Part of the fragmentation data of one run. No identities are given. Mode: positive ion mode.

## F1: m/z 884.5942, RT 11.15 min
mass/charge & height \\
884.5941 & 100 \\
233.1871 & 19 \\
89.0574 & 17 \\
133.0842 & 14 \\
867.5649 & 12 \\
233.1650 & 6 \\
265.1645 & 6 \\
87.0407 & 5 \\
419.2232 & 5 \\
375.2027 & 5 \\
277.2143 & 5 \\
323.1831 & 3 \\
383.8179 & 3 \\
91.0505 & 3 \\
163.1055 & 3 \\
852.5043 & 3 \\
234.1943 & 3 \\
757.4877 & 3 \\
361.2282 & 3 \\
221.1363 & 3 \\
311.3019 & 3 \\
457.7479 & 3 \\

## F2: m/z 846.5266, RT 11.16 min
mass/charge & height \\
846.5300 & 100 \\
808.0012 & 14 \\
842.5864 & 14 \\
303.1389 & 9 \\
287.1553 & 8 \\
277.2179 & 7 \\
271.1560 & 6 \\
843.5823 & 6 \\
193.1227 & 5 \\
364.2004 & 5 \\
182.8904 & 5 \\
507.2729 & 4 \\
734.4254 & 4 \\
754.6806 & 4 \\
595.3391 & 4 \\
177.1281 & 4 \\
331.2051 & 4 \\
419.2540 & 4 \\
247.0925 & 4 \\
313.1762 & 4 \\
314.9532 & 4 \\
773.4349 & 4 \\

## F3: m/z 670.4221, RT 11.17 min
mass/charge & height \\
670.4215 & 100 \\
667.4656 & 4 \\
287.1490 & 3 \\
666.4661 & 3 \\
331.1632 & 3 \\
347.1619 & 3 \\
243.1217 & 2 \\
597.3414 & 2 \\
650.4484 & 2 \\
667.3600 & 2 \\
668.4959 & 2 \\
667.4051 & 2 \\
127.0364 & 1 \\
199.0909 & 1 \\
254.1473 & 1 \\

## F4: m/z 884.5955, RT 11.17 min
mass/charge & height \\
884.5910 & 100 \\
233.1929 & 12 \\
277.2253 & 8 \\
133.0843 & 8 \\
89.0538 & 7 \\
165.0900 & 6 \\
757.4615 & 6 \\
870.5812 & 6 \\
441.2744 & 5 \\
121.0944 & 5 \\
713.4421 & 5 \\
260.2189 & 4 \\
437.8175 & 4 \\
145.0623 & 4 \\
177.1293 & 4 \\
207.1429 & 4 \\
236.0527 & 4 \\
867.5586 & 4 \\
163.0162 & 4 \\
175.0883 & 4 \\
135.1143 & 4 \\
149.0872 & 4 \\

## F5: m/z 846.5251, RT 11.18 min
mass/charge & height \\
846.5278 & 100 \\
842.5692 & 20 \\
843.5795 & 13 \\
808.0150 & 9 \\
199.0914 & 6 \\
463.2751 & 5 \\
159.1172 & 5 \\
263.1094 & 5 \\
567.3049 & 4 \\
683.3995 & 4 \\
435.2089 & 4 \\
832.0528 & 4 \\
145.1240 & 4 \\
209.1141 & 4 \\
419.2741 & 4 \\
148.0871 & 4 \\
89.0519 & 3 \\
155.0652 & 3 \\
346.7730 & 3 \\
773.4257 & 3 \\
643.5930 & 3 \\
249.1776 & 3 \\

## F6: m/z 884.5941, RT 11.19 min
mass/charge & height \\
884.5881 & 100 \\
233.1888 & 23 \\
133.0825 & 23 \\
89.0536 & 17 \\
277.2169 & 10 \\
867.5598 & 10 \\
713.4429 & 8 \\
147.0784 & 8 \\
87.0376 & 5 \\
278.2195 & 4 \\
755.4421 & 4 \\
279.1562 & 4 \\
817.4647 & 4 \\
155.0682 & 3 \\
614.8080 & 3 \\
221.1379 & 3 \\
299.1917 & 3 \\
451.6819 & 3 \\
639.3422 & 3 \\
868.6072 & 3 \\
131.0658 & 3 \\
178.1126 & 3 \\

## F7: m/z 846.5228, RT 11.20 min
mass/charge & height \\
846.5206 & 100 \\
842.5634 & 21 \\
843.5765 & 8 \\
87.0396 & 5 \\
435.2097 & 5 \\
843.5076 & 5 \\
391.1961 & 5 \\
630.6075 & 5 \\
334.2335 & 5 \\
234.1872 & 5 \\
714.4431 & 5 \\
419.2228 & 4 \\
595.3317 & 4 \\
523.2667 & 4 \\
612.3487 & 4 \\
177.1129 & 4 \\
244.1183 & 4 \\
323.1558 & 4 \\
212.9047 & 4 \\
286.8029 & 4 \\
241.1561 & 3 \\
171.0640 & 3 \\

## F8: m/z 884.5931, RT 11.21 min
mass/charge & height \\
884.5914 & 100 \\
133.0823 & 15 \\
233.1902 & 12 \\
867.5521 & 11 \\
277.2130 & 9 \\
183.0997 & 7 \\
121.0602 & 6 \\
868.5858 & 6 \\
714.4419 & 5 \\
868.5286 & 5 \\
347.1755 & 4 \\
869.5779 & 4 \\
118.9695 & 4 \\
535.8239 & 4 \\
433.2642 & 4 \\
123.0834 & 3 \\
165.0805 & 3 \\
234.1938 & 3 \\
790.4335 & 3 \\
865.6615 & 3 \\
275.8310 & 3 \\
540.7086 & 3 \\

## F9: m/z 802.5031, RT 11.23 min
mass/charge & height \\
802.5034 & 100 \\
798.5506 & 10 \\
523.2733 & 4 \\
287.1466 & 4 \\
799.5638 & 4 \\
331.1764 & 3 \\
729.4030 & 3 \\
670.4091 & 3 \\
271.1525 & 3 \\
277.2244 & 3 \\
595.3373 & 3 \\
800.5430 & 3 \\
781.5213 & 2 \\
524.2643 & 2 \\
391.1849 & 2 \\
227.1292 & 2 \\
246.1153 & 2 \\
800.6141 & 2 \\
570.8901 & 2 \\
82.9468 & 2 \\
669.4205 & 2 \\
508.2618 & 2 \\

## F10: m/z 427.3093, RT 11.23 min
mass/charge & height \\
315.1784 & 100 \\
133.0818 & 48 \\
89.0550 & 28 \\
427.3057 & 25 \\
165.0974 & 23 \\
121.0610 & 19 \\
147.0760 & 19 \\
271.1669 & 18 \\
205.1029 & 15 \\
408.0844 & 14 \\
425.3250 & 12 \\
121.0774 & 11 \\
145.0144 & 11 \\
209.1270 & 10 \\
260.0369 & 10 \\
177.1097 & 10 \\
314.7716 & 8 \\
315.1328 & 8 \\
389.8441 & 8 \\
277.2191 & 7 \\
220.9335 & 7 \\
315.0202 & 5 \\

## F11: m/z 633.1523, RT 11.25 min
mass/charge & height \\
633.1530 & 100 \\
373.1015 & 26 \\
225.0406 & 24 \\
357.0649 & 16 \\
299.0685 & 15 \\
372.1014 & 14 \\
447.1166 & 13 \\
223.0597 & 12 \\
374.1045 & 11 \\
301.0611 & 10 \\
371.1088 & 10 \\
287.0096 & 8 \\
268.9992 & 8 \\
285.0027 & 8 \\
227.0505 & 8 \\
267.9925 & 8 \\
286.0067 & 8 \\
493.3231 & 7 \\
300.0816 & 7 \\
355.0687 & 6 \\
375.0811 & 6 \\
447.4972 & 5 \\

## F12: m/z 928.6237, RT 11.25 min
mass/charge & height \\
928.6180 & 100 \\
233.1920 & 37 \\
757.4678 & 22 \\
177.1134 & 19 \\
925.4839 & 17 \\
133.0808 & 16 \\
924.0233 & 16 \\
269.9311 & 14 \\
632.3817 & 14 \\
348.8190 & 12 \\
923.0172 & 12 \\
90.9704 & 12 \\
93.0633 & 12 \\
117.0887 & 12 \\
259.1891 & 12 \\
758.5056 & 12 \\
758.6783 & 12 \\
926.4811 & 12 \\
307.1536 & 11 \\
199.0969 & 11 \\
649.0032 & 11 \\
89.0620 & 10 \\

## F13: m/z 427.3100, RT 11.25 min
mass/charge & height \\
315.1819 & 100 \\
271.1577 & 25 \\
165.0880 & 19 \\
121.0599 & 15 \\
97.1003 & 15 \\
209.1177 & 15 \\
130.0659 & 14 \\
362.6597 & 13 \\
166.0883 & 12 \\
253.1491 & 11 \\
316.1800 & 11 \\
251.1747 & 10 \\
425.2364 & 10 \\
287.1649 & 9 \\
427.3087 & 9 \\
299.1438 & 9 \\
396.2348 & 9 \\
403.7705 & 8 \\
193.9146 & 7 \\
211.8658 & 7 \\
233.1984 & 7 \\
277.2128 & 7 \\

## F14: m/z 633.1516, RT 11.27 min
mass/charge & height \\
633.1511 & 100 \\
373.1034 & 31 \\
233.1903 & 25 \\
298.0785 & 24 \\
225.0574 & 20 \\
226.1228 & 19 \\
449.1078 & 19 \\
287.0152 & 18 \\
372.1147 & 18 \\
629.9316 & 16 \\
348.2399 & 15 \\
493.1857 & 15 \\
227.0361 & 14 \\
567.3376 & 14 \\
89.0016 & 14 \\
285.0127 & 14 \\
277.0905 & 13 \\
286.9836 & 13 \\
288.0098 & 13 \\
228.0465 & 12 \\
355.0786 & 12 \\
630.4102 & 12 \\

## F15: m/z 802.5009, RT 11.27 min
mass/charge & height \\
802.5033 & 100 \\
798.5515 & 13 \\
781.5272 & 8 \\
567.2963 & 6 \\
595.3316 & 6 \\
799.5584 & 6 \\
292.2189 & 4 \\
375.2103 & 4 \\
199.0924 & 4 \\
523.2642 & 4 \\
301.1591 & 4 \\
522.3033 & 4 \\
213.1133 & 3 \\
784.7796 & 3 \\
239.9911 & 3 \\
133.0877 & 3 \\
234.1930 & 3 \\
465.7267 & 3 \\
791.9211 & 3 \\
135.0645 & 3 \\
288.1475 & 3 \\
463.2605 & 3 \\

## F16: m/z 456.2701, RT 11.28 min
mass/charge & height \\
456.2741 & 100 \\
389.2195 & 14 \\
277.2155 & 13 \\
422.3038 & 11 \\
445.2800 & 11 \\
89.0575 & 11 \\
133.0868 & 11 \\
454.3080 & 9 \\
148.0875 & 9 \\
302.8285 & 9 \\
390.2223 & 9 \\
199.1244 & 8 \\
188.1056 & 8 \\
271.1350 & 8 \\
329.1660 & 8 \\
453.2729 & 8 \\
453.7890 & 8 \\
175.0854 & 8 \\
254.1472 & 7 \\
327.2227 & 7 \\
394.9230 & 6 \\
445.7904 & 6 \\

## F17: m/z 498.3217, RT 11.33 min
mass/charge & height \\
495.3195 & 100 \\
133.0827 & 21 \\
433.2641 & 14 \\
433.7422 & 13 \\
496.3241 & 13 \\
430.7660 & 11 \\
146.0909 & 9 \\
89.0578 & 7 \\
304.6971 & 7 \\
489.8171 & 7 \\
481.2598 & 6 \\
197.1187 & 6 \\
271.1519 & 6 \\
278.2177 & 6 \\
135.0770 & 6 \\
371.2778 & 6 \\
247.1479 & 5 \\
242.8589 & 5 \\
434.2472 & 5 \\
83.0539 & 5 \\
155.0970 & 5 \\
221.1471 & 5 \\

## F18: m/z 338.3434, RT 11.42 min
mass/charge & height \\
338.3442 & 100 \\
83.0809 & 19 \\
331.2296 & 14 \\
127.1099 & 13 \\
136.1132 & 12 \\
121.0572 & 12 \\
170.1461 & 12 \\
303.3099 & 11 \\
100.0764 & 10 \\
163.1461 & 10 \\
85.0981 & 10 \\
95.0508 & 9 \\
248.9302 & 9 \\
121.0981 & 9 \\
125.0897 & 8 \\
332.9348 & 8 \\
142.1193 & 8 \\
257.1420 & 8 \\
165.0982 & 8 \\
227.1248 & 7 \\
321.3135 & 6 \\
153.1621 & 6 \\

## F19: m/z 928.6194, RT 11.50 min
mass/charge & height \\
928.6205 & 100 \\
911.5819 & 28 \\
133.0859 & 27 \\
209.1218 & 18 \\
233.1948 & 15 \\
669.4097 & 15 \\
349.7593 & 13 \\
277.2164 & 12 \\
541.3220 & 12 \\
368.8643 & 12 \\
758.4929 & 11 \\
768.0289 & 10 \\
757.4772 & 10 \\
880.8605 & 10 \\
733.8997 & 9 \\
554.8399 & 9 \\
719.2221 & 9 \\
925.6111 & 9 \\
671.4141 & 9 \\
239.0218 & 8 \\
302.9143 & 8 \\
385.2258 & 8 \\

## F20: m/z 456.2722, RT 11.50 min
mass/charge & height \\
456.2740 & 100 \\
389.2209 & 32 \\
413.2634 & 15 \\
271.1541 & 14 \\
121.0687 & 12 \\
392.1787 & 12 \\
188.0850 & 11 \\
390.1039 & 11 \\
263.1485 & 11 \\
145.0681 & 10 \\
398.2197 & 10 \\
166.0558 & 10 \\
179.0721 & 10 \\
273.1331 & 10 \\
135.0870 & 10 \\
144.0753 & 9 \\
282.1795 & 9 \\
133.0861 & 8 \\
164.1170 & 8 \\
389.9722 & 8 \\
329.1586 & 8 \\
151.0743 & 7 \\

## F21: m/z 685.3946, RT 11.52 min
mass/charge & height \\
685.3937 & 100 \\
683.4000 & 28 \\
97.1037 & 7 \\
233.1858 & 6 \\
394.3849 & 5 \\
565.1754 & 5 \\
367.2014 & 4 \\
593.7083 & 4 \\
185.8928 & 4 \\
243.1560 & 4 \\
611.3004 & 4 \\
635.8563 & 4 \\
325.6756 & 4 \\
382.7387 & 4 \\
121.0587 & 4 \\
177.1176 & 4 \\
277.2155 & 4 \\
490.8679 & 4 \\
593.6149 & 4 \\
619.2715 & 4 \\
649.1804 & 4 \\
87.0438 & 3 \\

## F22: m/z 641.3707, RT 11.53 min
mass/charge & height \\
641.3739 & 100 \\
639.3713 & 41 \\
233.1966 & 9 \\
239.1443 & 7 \\
191.9038 & 6 \\
279.9916 & 6 \\
500.7992 & 6 \\
639.3151 & 5 \\
184.8773 & 5 \\
277.0783 & 5 \\
638.9006 & 5 \\
89.0520 & 5 \\
80.9456 & 4 \\
638.3943 & 4 \\
240.0242 & 4 \\
441.2230 & 4 \\
552.2812 & 4 \\
306.8973 & 4 \\
517.3778 & 4 \\
414.7800 & 3 \\
162.9018 & 3 \\
457.1331 & 3 \\

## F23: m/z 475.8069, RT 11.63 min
mass/charge & height \\
133.0836 & 100 \\
411.2356 & 95 \\
89.0540 & 87 \\
467.2946 & 74 \\
165.0874 & 72 \\
459.2787 & 55 \\
233.1893 & 49 \\
276.1562 & 47 \\
411.7316 & 46 \\
121.0641 & 44 \\
134.0857 & 44 \\
321.2479 & 40 \\
409.2448 & 40 \\
326.2088 & 34 \\
473.3218 & 32 \\
90.0616 & 27 \\
193.1178 & 27 \\
177.1127 & 26 \\
400.2444 & 25 \\
261.1660 & 24 \\
243.1474 & 24 \\
464.8203 & 24 \\

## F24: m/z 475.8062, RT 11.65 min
mass/charge & height \\
89.0541 & 100 \\
133.0854 & 96 \\
411.2330 & 74 \\
411.7337 & 53 \\
121.0639 & 49 \\
459.2834 & 47 \\
467.7944 & 45 \\
408.7631 & 41 \\
233.1894 & 32 \\
278.2229 & 30 \\
277.2176 & 28 \\
165.0895 & 27 \\
467.2892 & 27 \\
91.0497 & 26 \\
451.2342 & 26 \\
219.1195 & 23 \\
254.1361 & 23 \\
459.2333 & 23 \\
160.1312 & 22 \\
409.2614 & 22 \\
210.1260 & 20 \\
166.0866 & 19 \\

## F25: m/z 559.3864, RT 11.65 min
mass/charge & height \\
559.3891 & 100 \\
133.0839 & 91 \\
321.2420 & 42 \\
233.1912 & 41 \\
165.0845 & 38 \\
447.2603 & 37 \\
522.3044 & 36 \\
277.2098 & 31 \\
89.0539 & 27 \\
177.1057 & 27 \\
448.2610 & 23 \\
188.0931 & 20 \\
556.3196 & 20 \\
162.9960 & 19 \\
147.0786 & 19 \\
243.1267 & 19 \\
121.0601 & 18 \\
403.2315 & 17 \\
148.0876 & 17 \\
486.4577 & 17 \\
492.0038 & 17 \\
552.8779 & 17 \\

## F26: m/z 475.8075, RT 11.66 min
mass/charge & height \\
133.0816 & 100 \\
411.2263 & 95 \\
459.2757 & 91 \\
177.1112 & 89 \\
467.2958 & 87 \\
166.0866 & 78 \\
89.0527 & 73 \\
233.1926 & 63 \\
232.1279 & 62 \\
464.8265 & 61 \\
475.8021 & 61 \\
409.2434 & 45 \\
408.7523 & 43 \\
254.1463 & 41 \\
412.2397 & 39 \\
144.0773 & 27 \\
277.2100 & 27 \\
473.3174 & 27 \\
221.1387 & 26 \\
200.9605 & 25 \\
220.0689 & 25 \\
134.0867 & 24 \\

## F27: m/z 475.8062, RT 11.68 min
mass/charge & height \\
459.2826 & 100 \\
411.2276 & 93 \\
464.8092 & 83 \\
89.0566 & 81 \\
467.7939 & 78 \\
121.0636 & 76 \\
465.3167 & 65 \\
233.1933 & 62 \\
113.1275 & 61 \\
277.2185 & 54 \\
133.0869 & 54 \\
409.2500 & 54 \\
473.3338 & 49 \\
407.2111 & 37 \\
265.1624 & 36 \\
467.3010 & 36 \\
467.3438 & 31 \\
243.1505 & 30 \\
411.7295 & 30 \\
177.1180 & 30 \\
259.1983 & 27 \\
254.1416 & 26 \\

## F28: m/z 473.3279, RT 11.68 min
mass/charge & height \\
89.0549 & 100 \\
411.2298 & 67 \\
359.2068 & 63 \\
471.3324 & 52 \\
133.0817 & 52 \\
165.0931 & 36 \\
464.8296 & 34 \\
277.2127 & 32 \\
221.1397 & 30 \\
177.1118 & 29 \\
209.1188 & 23 \\
467.3014 & 23 \\
188.1097 & 20 \\
199.1143 & 17 \\
184.8890 & 16 \\
451.2349 & 16 \\
278.2186 & 16 \\
321.2514 & 14 \\
260.1666 & 13 \\
456.3055 & 13 \\
465.3138 & 13 \\
102.0622 & 13 \\

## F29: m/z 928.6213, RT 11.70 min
mass/charge & height \\
928.6212 & 100 \\
757.4622 & 38 \\
89.0547 & 31 \\
277.2147 & 20 \\
911.5923 & 19 \\
233.1941 & 18 \\
133.0810 & 14 \\
508.2431 & 11 \\
912.5975 & 11 \\
925.0185 & 11 \\
757.4061 & 11 \\
758.4838 & 10 \\
200.8441 & 9 \\
836.4888 & 9 \\
528.2605 & 8 \\
346.7991 & 8 \\
177.1131 & 8 \\
540.2319 & 8 \\
199.0311 & 8 \\
481.8957 & 7 \\
375.9845 & 7 \\
487.1137 & 7 \\

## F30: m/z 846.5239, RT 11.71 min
mass/charge & height \\
846.5268 & 100 \\
842.5739 & 11 \\
843.5768 & 9 \\
89.0513 & 5 \\
171.0605 & 5 \\
227.1258 & 5 \\
146.0936 & 3 \\
843.5255 & 3 \\
129.0788 & 3 \\
387.2199 & 3 \\
613.3419 & 3 \\
186.1626 & 3 \\
774.4418 & 3 \\
843.3582 & 3 \\
90.0586 & 3 \\
162.9912 & 3 \\
179.1189 & 3 \\
199.0912 & 3 \\
415.2602 & 3 \\
683.3923 & 3 \\
742.3354 & 3 \\
826.4465 & 3 \\

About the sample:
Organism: Citrus sinensis
MS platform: maXis 4G
Material: leaf
Extract: ethanol (100%)
Title: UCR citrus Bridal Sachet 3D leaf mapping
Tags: citrus, orange, HLB, greening, leaf
